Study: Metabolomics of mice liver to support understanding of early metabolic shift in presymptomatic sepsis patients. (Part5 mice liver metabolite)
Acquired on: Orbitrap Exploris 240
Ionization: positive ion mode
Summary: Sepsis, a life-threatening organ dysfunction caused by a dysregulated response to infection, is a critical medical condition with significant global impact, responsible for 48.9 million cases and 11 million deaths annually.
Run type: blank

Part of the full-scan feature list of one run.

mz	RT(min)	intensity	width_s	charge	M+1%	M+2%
267.885	3.29	1.9e4	159	-	-	-
284.884	3.31	2.1e4	166	-	-	-
583.745	3.49	2.0e4	110	-	-	-
152.057	3.53	4.0e4	5	-	-	-
131.975	3.54	2.1e4	174	-	-	-
486.829	3.57	1.7e4	103	-	-	-
282.883	3.58	1.3e5	248	-	-	-
265.875	3.59	2.4e4	156	-	-	-
178.956	3.59	1.9e4	113	-	-	-
517.778	3.61	1.9e4	154	-	-	-
336.803	3.64	5.8e4	156	-	-	-
136.953	3.66	7.3e4	127	-	-	-
264.873	3.67	3.1e5	263	-	-	-
467.746	3.68	2.1e4	164	-	-	-
107.974	3.69	5.6e4	123	-	-	-
314.314	3.79	4.4e4	232	-	-	-
281.876	3.81	2.8e4	108	-	-	-
134.985	3.83	1.8e4	171	-	-	-
148.097	3.84	6.9e4	342	-	-	-
87.968	3.86	5.5e4	174	-	-	-
313.310	3.91	1.9e5	338	-	-	-
420.788	3.91	1.8e4	151	-	-	-
582.658	3.92	2.3e4	132	-	-	-
175.988	3.93	5.7e4	133	-	-	-
235.894	3.93	2.5e4	130	-	-	-
96.159	3.96	1.3e5	3	-	-	-
95.153	3.99	1.5e5	2	-	-	-
134.961	4.01	9.1e4	113	-	-	-
132.066	4.01	3.9e4	9	-	-	-
71.973	4.01	2.1e4	191	-	-	-
73.969	4.02	2.8e5	85	-	-	-
287.087	4.02	6.7e4	5	-	-	-
487.945	4.02	3.8e4	7	-	-	-
283.093	4.02	3.2e4	4	-	-	-
221.113	4.02	3.1e4	6	-	-	-
405.022	4.02	2.1e4	4	-	-	-
583.096	4.02	1.7e4	3	-	-	-
559.874	4.02	1.7e4	4	-	-	-
477.391	4.03	9.7e4	3	-	-	-
359.041	4.03	7.2e4	6	-	-	-
382.239	4.03	6.5e4	4	-	-	-
337.241	4.03	6.1e4	4	-	-	-
383.247	4.03	5.6e4	4	-	-	-
259.092	4.03	3.5e4	5	-	-	-
458.942	4.03	2.9e4	6	1	34	-
410.002	4.03	2.2e4	4	-	-	-
273.108	4.03	2.2e4	5	-	-	-
308.249	4.03	2.1e4	4	-	-	-
361.041	4.03	2.0e4	4	-	-	-
260.100	4.03	2.0e4	4	-	-	-
246.085	4.03	1.8e4	3	-	-	-
241.083	4.04	7.1e4	6	-	-	-
164.147	4.04	6.8e4	5	-	-	-
360.025	4.04	5.4e4	6	-	-	-
240.094	4.04	3.3e4	5	-	-	-
483.172	4.04	2.6e4	4	-	-	-
264.071	4.04	2.6e4	5	-	-	-
342.015	4.04	1.7e4	5	-	-	-
140.152	4.06	1.7e5	6	-	-	-
94.147	4.06	1.0e5	4	-	-	-
139.146	4.09	2.4e4	4	-	-	-
181.951	4.11	3.9e4	122	-	-	-
252.144	4.15	9.3e4	22	-	-	-
160.961	4.15	1.8e4	122	-	-	-
98.980	4.16	2.7e4	25	-	-	-
275.889	4.16	1.8e4	139	-	-	-
88.076	4.18	2.4e5	11	-	-	-
162.956	4.18	2.4e5	118	-	-	-
81.954	4.18	4.7e4	67	-	-	-
482.834	4.18	4.2e4	18	-	-	-
180.967	4.18	3.1e4	13	-	-	-
97.966	4.18	3.0e4	16	-	-	-
466.818	4.18	2.9e4	26	-	-	-
309.870	4.18	2.5e4	19	-	-	-
114.091	4.19	2.3e5	15	-	-	-
484.828	4.19	1.4e5	41	1	17	-
163.940	4.19	9.9e4	123	-	-	-
79.956	4.19	9.7e4	70	-	-	-
470.812	4.19	9.6e4	23	-	-	-
467.801	4.19	7.5e4	61	-	-	-
94.065	4.19	5.3e4	8	-	-	-
96.982	4.19	5.1e4	57	-	-	-
463.808	4.19	4.3e4	13	-	-	-
521.721	4.19	2.2e4	69	-	-	-
468.818	4.19	2.0e4	7	-	-	-
509.720	4.19	2.0e4	44	-	-	-
99.964	4.19	1.7e4	6	-	-	-
460.830	4.20	3.3e4	16	-	-	-
258.251	4.20	3.1e4	226	-	-	-
279.884	4.20	2.9e4	14	-	-	-
464.825	4.20	2.7e4	12	-	-	-
408.787	4.20	2.5e4	13	-	-	-
583.745	4.20	2.4e4	20	-	-	-
487.838	4.20	2.3e4	9	-	-	-
489.806	4.20	2.3e4	16	-	-	-
505.830	4.20	2.3e4	26	-	-	-
462.825	4.21	1.5e5	16	-	-	-
294.908	4.21	4.2e4	203	-	-	-
418.811	4.21	2.9e4	57	-	-	-
471.795	4.21	2.8e4	17	-	-	-
306.894	4.21	2.0e4	45	-	-	-
365.105	4.21	2.0e4	5	-	-	-
465.806	4.21	1.8e4	27	-	-	-
480.836	4.22	4.7e4	21	-	-	-
240.123	4.22	2.6e4	15	-	-	-
461.830	4.22	2.2e4	19	-	-	-
214.107	4.22	2.1e4	9	-	-	-
425.814	4.22	1.7e4	16	-	-	-
488.822	4.24	4.7e4	19	-	-	-
178.123	4.24	3.8e4	11	-	-	-
266.873	4.24	3.5e4	167	-	-	-
88.968	4.24	2.9e4	4	-	-	-
283.900	4.24	2.6e4	22	-	-	-
125.032	4.24	2.6e4	25	-	-	-
365.790	4.24	2.4e4	14	-	-	-
426.798	4.24	2.2e4	22	-	-	-
148.977	4.25	1.9e5	77	-	-	-
363.790	4.25	8.1e4	86	-	-	-
485.811	4.25	7.5e4	85	-	-	-
236.149	4.25	2.3e4	5	-	-	-
254.139	4.26	1.2e5	6	-	-	-
97.040	4.26	3.1e4	89	-	-	-
277.881	4.26	2.8e4	51	-	-	-
92.996	4.26	2.5e4	151	-	-	-
127.073	4.26	2.5e4	11	-	-	-
282.222	4.26	1.7e4	142	-	-	-
295.891	4.27	5.9e4	80	-	-	-
130.965	4.27	1.9e4	30	-	-	-
257.247	4.28	1.5e5	315	-	-	-
103.050	4.28	9.8e4	11	-	-	-
137.046	4.28	5.4e4	4	-	-	-
270.279	4.28	2.0e4	179	-	-	-
118.966	4.29	1.8e5	51	-	-	-
675.251	4.29	3.0e4	3	-	-	-
115.087	4.29	1.9e4	60	-	-	-
439.785	4.29	1.7e4	17	-	-	-
225.126	4.31	9.3e4	6	-	-	-
165.055	4.31	4.3e4	4	-	-	-
279.055	4.31	4.1e4	6	-	-	-
324.053	4.31	4.0e4	6	-	-	-
120.058	4.31	3.2e4	3	-	-	-
204.089	4.31	3.1e4	43	-	-	-
102.972	4.31	2.9e4	40	-	-	-
566.718	4.31	1.9e4	39	-	-	-
213.185	4.31	1.8e4	210	-	-	-
219.982	4.31	1.8e4	4	-	-	-
111.117	4.31	1.7e4	169	-	-	-
267.896	4.32	2.1e4	83	-	-	-
162.112	4.32	1.7e4	85	-	-	-
430.823	4.32	1.7e4	13	-	-	-
93.055	4.33	5.0e4	15	-	-	-
216.098	4.33	2.2e4	6	-	-	-
101.107	4.34	3.8e4	13	-	-	-
104.107	4.34	2.8e4	13	-	-	-
99.055	4.34	2.2e4	89	-	-	-
255.098	4.34	1.9e4	7	-	-	-
88.076	4.35	2.6e5	10	-	-	-
429.824	4.35	2.8e4	78	-	-	-
142.098	4.35	2.6e4	10	-	-	-
75.044	4.36	9.6e4	15	-	-	-
83.060	4.36	9.2e4	41	-	-	-
205.047	4.36	2.8e4	16	-	-	-
162.076	4.36	1.8e4	11	-	-	-
146.118	4.38	4.1e5	10	1	8	-
184.118	4.38	4.8e4	11	-	-	-
119.070	4.39	7.2e4	13	-	-	-
150.091	4.44	4.0e4	8	-	-	-
166.988	4.44	2.3e4	58	-	-	-
243.123	4.45	2.2e4	244	-	-	-
271.871	4.49	2.3e4	85	-	-	-
88.076	4.50	2.8e5	12	-	-	-
192.159	4.50	3.0e4	13	-	-	-
372.257	4.50	2.9e4	87	-	-	-
206.121	4.50	2.5e4	10	-	-	-
109.076	4.52	2.9e4	46	-	-	-
100.039	4.54	2.6e4	83	-	-	-
224.117	4.54	2.2e4	4	-	-	-
284.884	4.54	1.9e4	23	-	-	-
511.200	4.55	6.7e4	2	-	-	-
513.678	4.55	4.2e4	4	2	38	-
467.747	4.55	1.8e4	24	-	-	-
192.138	4.55	1.8e4	5	-	-	-
115.075	4.56	1.9e4	40	-	-	-
130.050	4.57	4.0e4	63	-	-	-
189.978	4.57	2.0e4	64	-	-	-
305.179	4.57	1.7e4	32	-	-	-
268.154	4.60	4.0e4	9	-	-	-
188.129	4.60	2.4e4	79	-	-	-
153.102	4.60	1.7e4	9	-	-	-
71.086	4.61	3.2e4	245	-	-	-
241.128	4.61	2.9e4	15	-	-	-
127.087	4.61	2.5e4	82	-	-	-
462.727	4.61	1.8e4	18	-	-	-
251.201	4.61	1.7e4	27	-	-	-
119.959	4.62	1.4e5	179	-	-	-
260.878	4.62	3.1e4	69	-	-	-
168.066	4.62	2.9e4	76	-	-	-
155.107	4.62	2.1e4	59	-	-	-
466.723	4.62	1.8e4	200	-	-	-
112.051	4.65	1.1e5	12	-	-	-
422.804	4.65	3.7e4	86	-	-	-
465.806	4.65	1.8e4	6	-	-	-
151.061	4.65	1.8e4	44	-	-	-
136.062	4.66	9.1e4	26	-	-	-
266.139	4.66	4.3e4	17	-	-	-
152.057	4.66	3.0e4	18	-	-	-
150.055	4.66	2.4e4	16	-	-	-
160.097	4.66	1.9e4	30	-	-	-
495.796	4.66	1.7e4	10	-	-	-
210.112	4.67	1.7e5	9	1	11	-
269.211	4.67	2.1e4	244	-	-	-
96.044	4.68	1.3e5	39	-	-	-
431.819	4.68	8.4e4	79	-	-	-
166.107	4.68	4.4e4	4	-	-	-
684.203	4.68	1.7e4	8	-	-	-
202.180	4.69	2.6e5	9	1	10	-
171.063	4.69	3.3e4	5	-	-	-
102.055	4.70	4.6e4	245	-	-	-
129.052	4.70	2.6e4	20	-	-	-
253.126	4.70	2.6e4	10	-	-	-
250.144	4.72	1.5e5	9	1	15	-
127.073	4.72	1.7e4	17	-	-	-
282.170	4.73	3.9e4	6	-	-	-
124.097	4.73	3.1e4	17	-	-	-
190.988	4.73	2.3e4	81	-	-	-
110.096	4.73	2.1e4	23	-	-	-
180.087	4.73	1.8e4	21	-	-	-
433.818	4.73	1.8e4	60	-	-	-
133.966	4.73	1.7e4	9	-	-	-
252.123	4.74	1.8e5	9	-	-	-
159.013	4.74	1.1e5	112	-	-	-
123.092	4.74	9.3e4	24	-	-	-
163.061	4.74	3.1e4	13	-	-	-
263.110	4.74	2.2e4	14	-	-	-
129.102	4.75	2.1e4	77	-	-	-
139.050	4.77	8.5e4	20	-	-	-
172.170	4.77	7.4e4	8	-	-	-
114.066	4.77	7.1e4	10	-	-	-
135.044	4.77	5.6e4	8	-	-	-
195.115	4.77	2.6e4	7	-	-	-
253.860	4.77	1.8e4	47	-	-	-
158.154	4.78	1.5e5	15	1	12	-
121.040	4.78	4.8e4	17	-	-	-
370.295	4.78	2.5e4	245	-	-	-
110.060	4.78	2.2e4	87	-	-	-
432.820	4.78	2.1e4	69	-	-	-
123.117	4.78	2.1e4	63	-	-	-
521.773	4.78	2.0e4	15	-	-	-
264.123	4.79	3.6e4	11	-	-	-
224.143	4.80	2.0e4	4	-	-	-
212.113	4.81	2.8e4	24	-	-	-
178.107	4.81	2.0e4	33	-	-	-
236.128	4.83	3.4e5	11	1	15	-
166.123	4.83	2.4e4	9	-	-	-
192.087	4.85	4.4e4	9	-	-	-
173.129	4.85	1.9e4	11	-	-	-
167.972	4.86	3.2e4	44	-	-	-
135.065	4.86	2.2e4	20	-	-	-
566.719	4.86	1.7e4	17	-	-	-
177.076	4.87	9.1e4	18	-	-	-
163.123	4.87	2.8e4	14	-	-	-
143.082	4.87	2.3e4	56	-	-	-
138.981	4.87	1.9e4	10	-	-	-
155.082	4.87	1.8e4	72	-	-	-
121.065	4.87	1.7e4	5	-	-	-
103.979	4.89	4.5e4	134	-	-	-
164.107	4.89	2.0e4	4	-	-	-
217.068	4.90	1.0e5	19	-	-	-
218.139	4.91	2.7e4	8	-	-	-
173.078	4.91	2.1e4	12	-	-	-
258.901	4.91	2.1e4	79	-	-	-
141.066	4.91	2.0e4	23	-	-	-
160.108	4.92	3.7e4	10	-	-	-
157.047	4.92	2.1e4	20	-	-	-
262.144	4.92	1.8e4	6	-	-	-
117.055	4.93	1.3e5	21	-	-	-
281.247	4.93	2.3e4	96	-	-	-
133.974	4.93	1.8e4	7	-	-	-
77.965	4.95	1.9e4	22	-	-	-
127.039	4.95	1.8e4	47	-	-	-
144.983	4.95	1.8e4	18	-	-	-
238.144	4.96	2.9e5	15	-	-	-
181.107	4.96	3.8e4	12	-	-	-
135.102	4.96	3.0e4	4	-	-	-
280.154	4.96	2.5e4	22	-	-	-
119.019	4.96	2.1e4	66	-	-	-
272.258	4.96	2.0e4	244	-	-	-
232.170	4.96	1.9e4	7	-	-	-
74.060	4.97	2.5e5	65	-	-	-
178.123	4.97	1.3e5	11	1	12	-
217.101	4.97	2.5e4	173	-	-	-
166.072	4.97	2.4e4	15	-	-	-
194.129	4.97	2.0e4	6	-	-	-
141.091	4.97	1.9e4	65	-	-	-
168.102	4.98	3.6e4	15	-	-	-
156.138	4.99	3.3e4	15	-	-	-
240.123	4.99	1.9e4	12	-	-	-
509.721	5.01	1.9e4	12	-	-	-
172.133	5.01	1.8e4	74	-	-	-
268.154	5.01	1.7e4	15	-	-	-
417.840	5.02	2.6e4	66	-	-	-
174.076	5.03	1.8e4	26	-	-	-
282.170	5.04	5.4e4	8	-	-	-
199.128	5.06	6.9e4	2	-	-	-
137.046	5.06	2.5e4	3	-	-	-
264.123	5.06	1.7e4	7	-	-	-
467.746	5.09	1.7e4	20	-	-	-
98.060	5.10	3.6e4	43	-	-	-
187.096	5.10	2.4e4	22	-	-	-
124.076	5.10	1.8e4	24	-	-	-
279.093	5.10	1.7e4	39	-	-	-
160.990	5.12	2.7e4	5	-	-	-
97.065	5.12	2.2e4	43	-	-	-
179.000	5.12	2.0e4	4	-	-	-
149.074	5.13	2.2e4	8	-	-	-
187.058	5.13	2.0e4	14	-	-	-
168.123	5.15	7.3e4	11	-	-	-
90.063	5.15	2.4e4	11	-	-	-
495.741	5.16	2.7e4	56	-	-	-
297.062	5.16	2.3e4	4	-	-	-
196.126	5.16	2.0e4	9	-	-	-
213.185	5.16	1.7e4	30	-	-	-
212.149	5.18	2.8e4	4	-	-	-
326.269	5.18	2.8e4	243	-	-	-
129.055	5.18	2.5e4	14	-	-	-
217.106	5.18	2.3e4	4	-	-	-
166.050	5.18	2.0e4	14	-	-	-
332.860	5.18	2.0e4	8	-	-	-
141.066	5.18	1.7e4	20	-	-	-
149.961	5.19	9.6e4	136	-	-	-
187.155	5.19	6.0e4	6	-	-	-
149.985	5.19	2.3e4	56	-	-	-
157.086	5.19	1.9e4	19	-	-	-
236.128	5.20	3.1e5	9	1	12	-
89.079	5.20	2.1e4	74	-	-	-
176.092	5.20	1.9e4	6	-	-	-
382.837	5.20	1.8e4	9	-	-	-
99.044	5.21	1.9e5	4	-	-	-
294.920	5.21	3.4e4	154	-	-	-
219.123	5.21	1.8e4	16	-	-	-
280.888	5.21	1.8e4	17	-	-	-
131.951	5.22	3.0e4	55	-	-	-
190.077	5.22	2.1e4	44	-	-	-
95.049	5.22	1.8e4	30	-	-	-
270.279	5.24	2.2e4	62	-	-	-
186.149	5.24	2.2e4	16	-	-	-
158.118	5.24	2.0e4	32	-	-	-
104.107	5.24	1.9e4	35	-	-	-
173.078	5.25	1.0e5	11	-	-	-
224.113	5.25	2.1e4	4	-	-	-
200.128	5.25	2.0e4	4	-	-	-
566.718	5.25	1.9e4	23	-	-	-
230.890	5.25	1.8e4	50	-	-	-
254.160	5.26	2.7e4	20	-	-	-
206.102	5.26	1.9e4	5	-	-	-
577.708	5.26	1.9e4	69	-	-	-
467.746	5.26	1.8e4	15	-	-	-
264.159	5.27	5.1e4	5	-	-	-
129.054	5.27	2.4e4	3	-	-	-
165.031	5.28	2.7e5	8	1	6	-
115.037	5.28	4.9e4	50	-	-	-
261.073	5.28	3.8e4	6	-	-	-
127.016	5.28	3.3e4	7	-	-	-
136.076	5.28	2.3e4	244	-	-	-
127.050	5.28	1.8e4	8	-	-	-
309.907	5.28	1.8e4	19	-	-	-
131.070	5.30	1.2e5	9	-	-	-
240.144	5.30	1.1e5	7	-	-	-
152.057	5.30	1.0e5	6	-	-	-
149.081	5.30	8.5e4	47	-	-	-
184.060	5.30	3.6e4	14	-	-	-
227.128	5.30	3.3e4	244	-	-	-
183.102	5.30	2.9e4	48	-	-	-
129.053	5.31	2.3e4	12	-	-	-
138.055	5.32	2.1e4	40	-	-	-
103.075	5.32	2.0e4	52	-	-	-
122.096	5.33	8.7e4	8	-	-	-
134.997	5.33	2.1e4	40	-	-	-
203.223	5.33	1.8e4	12	-	-	-
161.132	5.33	1.7e4	12	-	-	-
114.091	5.34	3.1e5	78	-	-	-
499.828	5.34	2.7e4	58	-	-	-
256.263	5.35	2.2e4	85	-	-	-
262.103	5.35	2.2e4	4	-	-	-
386.780	5.35	2.1e4	48	-	-	-
227.201	5.35	1.8e4	19	-	-	-
517.778	5.37	4.2e4	56	-	-	-
296.899	5.37	2.6e4	38	-	-	-
251.201	5.37	1.8e4	19	-	-	-
250.144	5.38	2.9e5	7	1	14	-
173.029	5.38	3.5e4	114	-	-	-
100.932	5.38	2.8e4	70	-	-	-
129.055	5.38	2.3e4	9	-	-	-
125.071	5.38	2.1e4	82	-	-	-
280.888	5.38	1.7e4	7	-	-	-
276.108	5.39	1.6e5	10	1	12	-
253.216	5.39	2.3e4	155	-	-	-
521.773	5.39	2.0e4	37	-	-	-
217.106	5.39	1.8e4	8	-	-	-
380.815	5.39	1.8e4	11	-	-	-
